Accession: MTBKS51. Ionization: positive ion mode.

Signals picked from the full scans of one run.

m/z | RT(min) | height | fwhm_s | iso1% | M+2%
484.479 | 16.46 | 6.6e1 | 5 | - | -
513.507 | 16.46 | 4.7e1 | 14 | - | -
500.500 | 16.46 | 4.5e1 | 13 | - | -
816.613 | 16.46 | 3.7e1 | 6 | - | -
702.522 | 16.47 | 1.4e2 | 20 | - | -
424.355 | 16.47 | 1.3e2 | 21 | - | -
542.422 | 16.47 | 1.3e2 | 12 | - | -
438.379 | 16.47 | 1.3e2 | 8 | - | -
558.470 | 16.47 | 1.2e2 | 18 | - | -
758.568 | 16.47 | 9.8e1 | 10 | - | -
640.539 | 16.47 | 8.7e1 | 5 | - | -
678.665 | 16.47 | 8.7e1 | 4 | - | -
599.496 | 16.47 | 8.4e1 | 4 | - | -
688.640 | 16.47 | 8.2e1 | 12 | - | -
291.247 | 16.47 | 6.0e1 | 8 | - | -
673.609 | 16.47 | 4.2e1 | 4 | - | -
215.124 | 16.47 | 3.7e1 | 12 | - | -
423.344 | 16.48 | 9.4e1 | 10 | - | -
585.485 | 16.48 | 8.8e1 | 6 | - | -
671.551 | 16.48 | 8.3e1 | 5 | - | -
411.344 | 16.48 | 7.2e1 | 7 | - | -
765.490 | 16.48 | 6.5e1 | 6 | - | -
460.358 | 16.48 | 5.5e1 | 7 | - | -
403.291 | 16.48 | 4.8e1 | 4 | - | -
791.583 | 16.48 | 4.5e1 | 5 | - | -
409.339 | 16.48 | 4.2e1 | 8 | - | -
382.326 | 16.48 | 3.5e1 | 4 | - | -
705.496 | 16.49 | 1.2e2 | 7 | 62 | -
598.502 | 16.49 | 1.2e2 | 11 | - | -
485.378 | 16.49 | 1.0e2 | 5 | - | -
637.613 | 16.49 | 8.0e1 | 4 | - | -
377.292 | 16.49 | 7.1e1 | 8 | - | -
474.375 | 16.49 | 6.0e1 | 12 | - | -
422.355 | 16.49 | 5.9e1 | 3 | - | -
697.556 | 16.49 | 5.3e1 | 3 | - | -
336.288 | 16.49 | 4.9e1 | 3 | - | -
402.286 | 16.49 | 4.5e1 | 6 | - | -
630.568 | 16.50 | 1.3e2 | 25 | - | -
379.296 | 16.50 | 1.2e2 | 34 | - | -
603.545 | 16.50 | 1.1e2 | 3 | - | -
